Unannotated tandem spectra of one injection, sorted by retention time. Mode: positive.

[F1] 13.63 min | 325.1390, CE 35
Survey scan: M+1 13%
146.106  100,
307.982  61,
268.206  34,
307.376  30,
269.169  18,
306.354  3

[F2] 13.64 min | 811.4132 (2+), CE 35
736.788  100,
680.186  51,
737.446  20,
788.282  20,
722.784  15,
1165.660  15,
681.051  12,
789.137  10,
666.139  10,
1164.750  10

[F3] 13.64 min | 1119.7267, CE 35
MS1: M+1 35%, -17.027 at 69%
922.257  100,
1101.567  42,
460.207  39,
614.148  29,
665.112  25

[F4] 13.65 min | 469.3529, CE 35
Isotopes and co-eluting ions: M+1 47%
451.235  100,
308.220  58,
307.287  47,
425.282  41,
311.019  32,
452.411  30,
276.824  29,
405.912  28,
379.093  26,
340.272  22

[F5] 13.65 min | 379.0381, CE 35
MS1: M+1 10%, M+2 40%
310.980  100,
309.995  30

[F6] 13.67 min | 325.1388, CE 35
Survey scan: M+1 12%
146.139  100,
307.784  92,
268.200  15,
269.277  6,
306.728  5,
305.931  2

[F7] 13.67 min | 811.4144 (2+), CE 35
736.711  100,
680.599  39,
737.498  26,
679.990  25,
788.247  17,
1165.488  15,
722.993  13,
666.192  12,
793.641  12,
1164.539  9

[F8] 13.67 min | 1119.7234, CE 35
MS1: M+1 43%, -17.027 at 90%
903.539  100,
986.862  60,
877.555  60,
910.588  30

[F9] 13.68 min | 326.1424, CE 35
269.137  100,
308.999  82,
146.138  49,
147.181  49,
308.180  28,
268.195  21,
281.982  18,
270.167  16,
194.180  3,
212.911  3

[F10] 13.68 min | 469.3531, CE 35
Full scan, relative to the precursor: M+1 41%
424.931  100,
411.922  86,
451.145  76,
306.951  74,
378.784  73,
340.012  67,
338.113  58,
348.295  44,
428.019  42,
290.097  34

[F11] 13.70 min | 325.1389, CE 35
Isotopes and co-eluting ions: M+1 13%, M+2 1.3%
146.079  100,
308.024  73,
307.138  24,
268.180  7,
269.213  3

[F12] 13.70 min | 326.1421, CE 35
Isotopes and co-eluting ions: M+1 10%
308.731  100,
269.233  64,
147.180  58,
146.048  45,
268.178  22,
270.225  18,
282.128  15,
285.186  3,
215.068  3,
284.198  2

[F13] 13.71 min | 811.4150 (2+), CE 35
736.643  100,
680.111  48,
737.466  23,
788.140  16,
1164.551  13,
1165.521  13,
666.124  11,
680.999  10,
722.994  9,
793.193  9

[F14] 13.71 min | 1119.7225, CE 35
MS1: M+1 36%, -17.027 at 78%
833.779  100,
1086.854  95,
1075.962  28,
779.341  19,
743.473  17

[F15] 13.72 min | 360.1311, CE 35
180.977  100,
342.818  11,
135.054  10,
341.937  8,
117.101  8,
163.154  5

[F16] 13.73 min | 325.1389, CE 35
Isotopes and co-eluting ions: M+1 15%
146.128  100,
308.038  66,
307.319  27,
268.170  12,
269.209  5,
306.165  3

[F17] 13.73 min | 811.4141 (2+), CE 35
737.042  100,
680.203  57,
736.425  26,
1165.581  21,
788.598  20,
681.001  16,
722.888  13,
666.555  12,
793.646  11,
1164.501  11

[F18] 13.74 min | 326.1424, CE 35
269.263  100,
270.264  84,
309.030  81,
281.902  54,
147.119  46,
146.123  44,
268.184  39,
308.102  25,
284.964  8,
233.118  8

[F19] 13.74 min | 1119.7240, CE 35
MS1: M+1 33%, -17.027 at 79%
850.329  100,
1038.488  87,
1092.525  54,
668.510  38,
836.984  31,
777.062  30,
665.542  22,
1018.379  22,
988.044  17

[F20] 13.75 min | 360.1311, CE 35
181.025  100,
135.026  10,
163.134  7,
117.118  6

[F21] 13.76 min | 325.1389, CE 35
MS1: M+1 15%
146.081  100,
307.970  82,
268.226  36,
269.308  13,
306.709  11,
307.353  9

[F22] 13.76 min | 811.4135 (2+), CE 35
736.778  100,
680.187  52,
737.522  27,
788.584  24,
681.025  19,
1165.538  18,
666.157  15,
722.831  15,
793.572  11,
1066.474  8

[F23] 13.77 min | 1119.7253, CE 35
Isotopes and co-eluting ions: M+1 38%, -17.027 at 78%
956.928  100,
1016.349  18,
551.315  14

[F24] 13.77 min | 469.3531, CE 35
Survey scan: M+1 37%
307.168  100,
423.186  49,
452.312  44,
450.850  44,
370.968  22,
288.292  19,
339.885  17,
336.021  16,
383.694  15,
454.922  14

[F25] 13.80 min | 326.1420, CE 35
269.078  100,
282.078  70,
308.981  54,
147.141  49,
146.131  38,
270.321  29,
308.007  29,
280.176  7,
285.212  6,
260.092  5

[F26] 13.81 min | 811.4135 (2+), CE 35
736.773  100,
680.204  52,
737.484  34,
788.486  28,
1165.561  17,
680.896  16,
666.341  16,
722.835  11,
793.743  11,
1164.544  9

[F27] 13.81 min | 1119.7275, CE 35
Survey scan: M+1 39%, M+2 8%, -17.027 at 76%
833.224  100,
667.714  56,
904.318  56,
962.932  52,
1092.454  47,
894.491  43,
1091.613  22,
819.314  19,
862.605  14,
916.711  8

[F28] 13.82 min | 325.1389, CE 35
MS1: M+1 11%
268.138  100,
269.162  65,
146.123  28,
307.904  21,
307.188  7,
212.173  3

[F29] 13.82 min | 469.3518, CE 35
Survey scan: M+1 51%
451.046  100,
311.187  90,
335.282  84,
425.137  64,
428.084  61,
307.042  52,
454.331  51,
423.113  46,
373.293  39,
357.352  37

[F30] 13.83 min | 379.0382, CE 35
310.964  100,
309.962  33

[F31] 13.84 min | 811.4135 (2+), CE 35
736.991  100,
680.169  56,
736.326  30,
788.580  22,
681.109  18,
1165.548  17,
722.696  16,
1164.493  16,
666.144  14,
794.030  9

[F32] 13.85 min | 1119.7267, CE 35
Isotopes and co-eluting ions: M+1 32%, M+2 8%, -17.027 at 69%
1092.037  100,
1075.995  58,
1033.912  24,
1061.309  20,
488.172  11

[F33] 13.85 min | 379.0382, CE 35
310.971  100,
309.983  31

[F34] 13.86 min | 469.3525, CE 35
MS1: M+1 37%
451.080  100,
307.296  27,
452.268  21,
297.046  21,
423.092  21,
320.270  18,
324.217  13,
406.300  11,
404.772  9,
372.253  8

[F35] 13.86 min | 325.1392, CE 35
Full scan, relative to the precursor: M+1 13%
269.269  100,
268.223  83,
146.171  17,
307.931  15,
307.177  6,
282.167  3,
213.149  3,
212.161  2

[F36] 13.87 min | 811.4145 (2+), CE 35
736.737  100,
680.484  46,
737.480  30,
788.422  18,
1165.547  16,
722.840  14,
666.150  13,
679.771  12,
1164.495  10,
728.131  8

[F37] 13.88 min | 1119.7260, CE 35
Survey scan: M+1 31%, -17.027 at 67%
879.512  100,
819.380  42,
988.458  27,
1091.081  15

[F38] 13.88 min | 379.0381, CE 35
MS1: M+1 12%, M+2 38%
310.958  100,
309.987  32

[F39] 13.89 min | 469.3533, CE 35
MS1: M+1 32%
423.085  100,
429.095  59,
306.766  44,
388.917  41,
460.410  38,
450.960  23,
377.310  23,
296.817  20,
434.053  20,
423.981  16

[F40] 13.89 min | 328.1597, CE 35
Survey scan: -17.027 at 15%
149.116  100,
284.014  56,
166.023  52,
282.228  5,
268.190  4,
252.032  4,
304.858  3,
286.992  3,
286.053  3,
295.142  3

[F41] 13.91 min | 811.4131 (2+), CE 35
736.665  100,
680.118  52,
737.465  26,
788.210  22,
1164.527  14,
1165.537  13,
723.183  13,
666.509  11,
681.005  11,
788.956  7

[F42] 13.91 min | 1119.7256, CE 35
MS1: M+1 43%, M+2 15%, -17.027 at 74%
757.148  100,
610.613  68

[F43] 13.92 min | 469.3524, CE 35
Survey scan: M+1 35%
423.255  100,
307.073  74,
443.787  63,
450.998  61,
290.309  54,
338.206  43,
390.173  40,
308.126  39,
383.785  38,
458.670  36

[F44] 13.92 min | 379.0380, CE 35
311.007  100,
310.050  32

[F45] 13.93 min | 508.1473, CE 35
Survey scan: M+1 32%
225.102  100,
345.862  54,
386.944  15,
207.165  14,
183.072  9,
284.124  9,
369.016  5,
489.874  4,
181.163  3

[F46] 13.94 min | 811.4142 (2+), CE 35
736.761  100,
680.223  51,
737.466  37,
788.551  26,
1165.542  18,
722.845  15,
681.033  14,
666.134  13,
793.597  11,
1164.471  10

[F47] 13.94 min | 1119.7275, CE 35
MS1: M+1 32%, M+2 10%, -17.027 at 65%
887.802  100,
676.245  53

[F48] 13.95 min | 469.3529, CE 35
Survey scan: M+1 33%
451.161  100,
307.229  63,
412.319  39,
457.272  34,
428.414  34,
247.022  28,
423.154  25,
345.257  25,
452.006  24,
322.341  24

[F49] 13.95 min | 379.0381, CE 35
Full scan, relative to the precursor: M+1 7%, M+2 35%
311.006  100,
309.985  30

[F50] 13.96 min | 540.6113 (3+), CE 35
379.363  100,
523.386  96,
449.721  89,
779.846  82,
479.230  39,
438.237  30,
504.252  29,
377.870  24,
271.190  24,
471.636  24

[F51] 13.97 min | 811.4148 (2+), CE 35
736.751  100,
680.224  57,
737.599  36,
788.319  19,
1165.504  17,
666.519  16,
722.851  13,
681.094  11,
1222.623  10,
1164.521  10

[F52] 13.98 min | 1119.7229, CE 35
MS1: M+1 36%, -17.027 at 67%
987.335  100,
559.516  25,
1057.431  24,
1061.802  16,
608.204  12,
1101.490  9,
582.211  4

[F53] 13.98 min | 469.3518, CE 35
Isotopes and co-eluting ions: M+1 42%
451.008  100,
336.828  48,
424.491  31,
404.993  30,
410.360  25,
423.499  19,
290.015  18,
321.142  18,
434.245  18,
305.258  15

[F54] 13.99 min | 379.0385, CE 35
311.035  100,
310.121  38

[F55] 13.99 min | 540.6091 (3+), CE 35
736.884  100,
328.293  28,
509.605  20,
525.814  20,
1194.638  17,
523.453  14,
337.207  12,
937.752  11,
460.422  10,
309.750  10

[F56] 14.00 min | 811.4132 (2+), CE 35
736.717  100,
680.199  48,
737.461  27,
788.275  19,
1165.568  18,
681.070  16,
723.196  14,
666.187  13,
728.118  9,
1164.544  9

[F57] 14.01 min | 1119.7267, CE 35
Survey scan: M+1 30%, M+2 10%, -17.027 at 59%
987.484  100,
476.436  35,
775.265  26,
986.775  20,
754.276  16,
477.244  9,
682.953  5,
541.384  4

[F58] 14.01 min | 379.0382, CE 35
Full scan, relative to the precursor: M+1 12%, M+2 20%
310.994  100,
309.994  32

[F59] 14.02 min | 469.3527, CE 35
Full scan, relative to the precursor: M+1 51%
450.951  100,
459.890  94,
394.889  57,
264.921  42,
454.015  39,
425.274  39,
372.704  36,
355.060  33,
377.332  32,
452.999  31

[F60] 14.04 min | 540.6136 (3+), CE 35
736.284  100,
679.900  23,
735.402  19,
460.353  16,
341.105  15,
368.145  15,
379.274  14,
378.537  14,
441.910  11,
523.302  11

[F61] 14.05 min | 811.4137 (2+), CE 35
737.069  100,
736.457  49,
680.422  48,
1165.531  20,
666.189  20,
788.588  20,
679.819  15,
722.787  14,
1164.505  12,
787.959  10

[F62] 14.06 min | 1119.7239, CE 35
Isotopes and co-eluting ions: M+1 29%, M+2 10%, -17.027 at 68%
987.286  100,
412.329  51,
1018.611  49,
909.613  37,
796.913  32,
625.484  25,
712.478  23,
1044.193  22,
430.177  14,
1030.357  11

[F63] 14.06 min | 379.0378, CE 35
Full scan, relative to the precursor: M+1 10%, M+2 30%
311.026  100,
310.132  36

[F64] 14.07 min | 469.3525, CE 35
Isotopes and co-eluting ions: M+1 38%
450.971  100,
307.164  20,
420.036  16,
452.373  14,
425.472  10,
395.423  7,
367.398  7,
173.219  5,
360.149  5,
303.143  4

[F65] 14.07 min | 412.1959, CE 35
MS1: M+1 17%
191.106  100,
353.102  35,
343.833  4

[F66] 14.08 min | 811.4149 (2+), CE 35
737.003  100,
680.168  51,
788.323  23,
1165.565  23,
680.953  21,
723.014  19,
736.302  16,
666.185  15,
789.090  12,
1164.487  10

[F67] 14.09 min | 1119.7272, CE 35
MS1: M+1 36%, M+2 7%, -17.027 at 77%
987.436  100,
886.418  86,
986.637  76,
920.764  74,
411.288  56,
553.940  33,
541.324  32,
773.471  30,
738.302  30,
1083.691  28

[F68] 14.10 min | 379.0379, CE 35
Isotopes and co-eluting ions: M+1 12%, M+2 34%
310.950  100,
309.985  28

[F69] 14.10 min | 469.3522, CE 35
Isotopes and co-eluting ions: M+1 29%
306.192  100,
452.277  60,
307.228  59,
229.023  55,
424.949  55,
427.772  51,
461.250  49,
442.120  41,
423.225  36,
453.751  32

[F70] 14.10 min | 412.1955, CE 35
191.117  100,
353.059  36,
343.900  5

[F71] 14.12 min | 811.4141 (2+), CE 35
736.703  100,
680.486  50,
737.475  29,
788.242  17,
1165.582  15,
722.753  15,
679.798  13,
666.501  12,
1164.588  10,
789.022  8

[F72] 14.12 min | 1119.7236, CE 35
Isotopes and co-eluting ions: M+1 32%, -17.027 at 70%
987.481  100,
677.836  28,
1096.171  28,
921.833  24,
625.690  19,
842.763  18,
1028.812  15,
1075.940  14,
517.576  12,
644.199  12

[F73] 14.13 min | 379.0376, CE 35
311.029  100,
309.986  29

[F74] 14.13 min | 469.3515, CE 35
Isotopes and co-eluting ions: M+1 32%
411.690  100,
451.173  87,
306.239  75,
409.142  64,
322.086  50,
423.205  49,
351.030  39,
307.093  37,
179.045  36,
438.868  33

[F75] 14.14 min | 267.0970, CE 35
249.111  100,
240.080  57,
250.996  48,
239.020  39,
226.073  28,
203.051  22,
223.050  20,
221.993  16,
218.906  12,
153.142  10

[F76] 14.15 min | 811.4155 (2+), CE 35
736.813  100,
680.137  42,
1165.616  15,
1164.557  13,
788.592  12,
681.038  10,
722.765  8,
666.466  8,
787.805  6,
665.797  5

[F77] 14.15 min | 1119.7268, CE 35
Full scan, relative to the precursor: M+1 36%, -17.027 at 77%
886.628  100,
622.622  96,
644.405  86,
888.209  85,
811.781  72,
1057.746  72,
1018.301  67,
905.346  58,
1083.222  55,
815.296  40

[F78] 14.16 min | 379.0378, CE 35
310.987  100,
310.008  30

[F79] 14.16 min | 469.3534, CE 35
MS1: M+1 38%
451.024  100,
453.556  64,
386.995  45,
305.686  38,
412.161  30,
243.884  20,
412.784  19,
330.250  18,
423.290  17,
322.306  16

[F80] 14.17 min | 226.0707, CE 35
209.065  100,
180.088  39,
208.338  20

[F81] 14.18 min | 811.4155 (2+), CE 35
736.752  100,
680.150  42,
737.449  15,
1165.543  14,
788.266  14,
680.927  13,
666.233  13,
1164.605  13,
722.727  12,
793.940  7

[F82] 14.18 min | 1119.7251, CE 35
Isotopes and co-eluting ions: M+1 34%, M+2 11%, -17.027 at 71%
987.190  100,
986.501  73,
924.142  43,
712.097  42,
678.167  23,
454.196  19,
1074.738  17,
850.854  15,
478.493  13,
463.936  8

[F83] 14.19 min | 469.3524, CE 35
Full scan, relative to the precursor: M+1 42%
450.948  100,
421.694  40,
404.745  34,
452.406  27,
402.831  21,
405.941  20,
309.288  19,
354.185  18,
423.245  11,
359.075  10

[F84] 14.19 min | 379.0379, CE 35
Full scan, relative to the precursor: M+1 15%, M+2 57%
310.980  100,
310.002  31

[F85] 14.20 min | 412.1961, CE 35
191.141  100,
353.056  38,
344.061  6

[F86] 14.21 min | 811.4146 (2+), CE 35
736.742  100,
680.216  50,
737.487  32,
788.285  19,
1165.492  19,
666.195  18,
681.072  13,
1164.525  11,
722.766  11,
793.806  8

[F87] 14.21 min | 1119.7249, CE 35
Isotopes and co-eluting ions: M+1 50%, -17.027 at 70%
987.505  100,
1073.848  57,
1003.963  46,
564.440  45,
886.655  40,
776.143  34,
905.380  31,
585.890  24,
558.359  22,
1090.538  21

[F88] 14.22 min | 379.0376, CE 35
310.970  100,
309.994  33

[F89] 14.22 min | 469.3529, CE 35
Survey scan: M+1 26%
451.089  100,
397.028  40,
452.001  35,
449.097  32,
340.191  32,
326.203  30,
310.241  27,
353.261  24,
253.248  24,
422.700  19

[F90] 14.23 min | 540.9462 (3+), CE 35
736.328  100,
736.958  81,
525.962  38,
311.106  32,
523.211  28,
379.426  27,
494.580  25,
477.617  25,
400.803  24,
496.985  23

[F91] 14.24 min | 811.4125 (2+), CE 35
736.612  100,
680.128  48,
737.464  22,
788.168  15,
722.660  13,
1164.582  13,
1165.545  11,
666.072  11,
680.987  9,
1065.420  7

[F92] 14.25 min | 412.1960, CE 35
191.133  100,
353.154  37,
343.980  4,
147.149  2

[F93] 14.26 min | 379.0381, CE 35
311.016  100,
310.007  30

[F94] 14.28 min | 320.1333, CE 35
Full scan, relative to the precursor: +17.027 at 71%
302.107  100,
158.160  27,
303.010  21,
283.973  15,
141.182  13,
267.175  8,
140.085  6,
257.194  5,
279.176  4,
297.301  4

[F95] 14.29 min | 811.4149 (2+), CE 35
736.677  100,
680.117  52,
737.584  28,
788.278  22,
680.941  17,
666.564  16,
1165.644  14,
1164.588  12,
722.667  9,
794.152  9

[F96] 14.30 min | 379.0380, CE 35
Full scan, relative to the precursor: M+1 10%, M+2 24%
311.049  100,
310.046  34

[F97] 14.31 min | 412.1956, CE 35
191.075  100,
353.007  36,
343.977  3

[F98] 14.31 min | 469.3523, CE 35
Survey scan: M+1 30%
449.505  100,
388.122  94,
337.016  43,
391.420  29,
425.422  27,
423.116  27,
433.006  26,
250.074  25,
371.119  22,
424.366  20

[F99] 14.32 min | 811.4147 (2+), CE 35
736.630  100,
680.140  48,
737.464  22,
788.142  15,
1164.515  14,
1165.537  13,
666.078  12,
723.033  9,
680.998  8,
793.232  7

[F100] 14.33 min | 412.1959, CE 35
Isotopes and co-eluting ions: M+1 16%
191.069  100,
353.117  34,
344.019  4,
147.095  2

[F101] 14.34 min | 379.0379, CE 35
311.021  100,
310.150  41

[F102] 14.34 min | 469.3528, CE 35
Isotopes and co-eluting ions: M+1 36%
451.044  100,
419.921  66,
341.117  49,
447.733  48,
423.067  46,
438.717  45,
409.143  43,
462.180  39,
340.418  37,
441.062  32

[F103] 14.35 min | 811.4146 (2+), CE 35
736.710  100,
680.477  41,
737.454  28,
788.311  23,
1165.536  16,
722.687  16,
679.809  15,
1164.554  13,
666.143  13,
1065.441  8

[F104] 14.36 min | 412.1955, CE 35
191.089  100,
353.022  35,
343.889  3

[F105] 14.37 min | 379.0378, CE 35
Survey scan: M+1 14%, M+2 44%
310.966  100,
309.984  34

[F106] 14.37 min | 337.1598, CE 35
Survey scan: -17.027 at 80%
158.124  100,
319.791  41,
291.032  32,
319.065  24,
309.035  11,
275.055  10,
318.361  8,
292.192  6,
320.988  5,
330.657  5

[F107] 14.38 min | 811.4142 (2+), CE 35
736.896  100,
680.238  44,
788.668  22,
1165.511  15,
666.303  14,
722.716  14,
680.945  10,
1164.502  10,
793.598  7,
802.149  7

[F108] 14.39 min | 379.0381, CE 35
310.996  100,
310.011  31

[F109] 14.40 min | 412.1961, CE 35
191.086  100,
353.073  35,
343.865  4,
147.078  2

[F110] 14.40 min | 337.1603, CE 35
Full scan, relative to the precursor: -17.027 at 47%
158.161  100,
319.229  45,
291.159  29,
322.171  12,
295.341  11,
320.068  7,
308.233  6,
294.073  6,
328.739  6,
293.022  6

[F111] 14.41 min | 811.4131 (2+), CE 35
736.760  100,
680.185  50,
737.577  40,
1165.548  23,
788.470  18,
722.742  17,
681.028  15,
666.133  13,
794.040  12,
1164.567  11

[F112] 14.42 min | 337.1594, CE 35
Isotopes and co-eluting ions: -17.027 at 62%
158.143  100,
319.902  27,
319.011  23,
290.933  23,
321.842  8,
308.945  8,
296.194  5,
236.205  4,
302.247  3,
265.113  3

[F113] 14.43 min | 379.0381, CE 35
310.921  100,
309.980  32

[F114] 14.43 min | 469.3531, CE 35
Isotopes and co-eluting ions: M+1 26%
451.009  100,
422.859  53,
433.123  36,
456.840  30,
332.279  27,
355.049  21,
441.098  19,
409.018  17,
352.934  17,
405.382  16

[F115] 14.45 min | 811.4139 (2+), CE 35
736.984  100,
680.117  68,
736.365  59,
681.022  21,
788.173  21,
1164.496  19,
1165.528  18,
722.728  18,
666.471  14,
1065.396  10

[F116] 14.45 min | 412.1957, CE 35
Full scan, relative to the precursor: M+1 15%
191.082  100,
353.049  36

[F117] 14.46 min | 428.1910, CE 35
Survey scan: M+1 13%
207.121  100,
368.961  21

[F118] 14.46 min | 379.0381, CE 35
310.986  100,
309.981  34

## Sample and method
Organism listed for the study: Brassica oleracea var. capitata
Mass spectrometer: LTQ-FT (Thermo Fisher Scientific)
This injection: tissue: leaf; cultivar: T-767; organism: Brassica oleracea var. capitata
Data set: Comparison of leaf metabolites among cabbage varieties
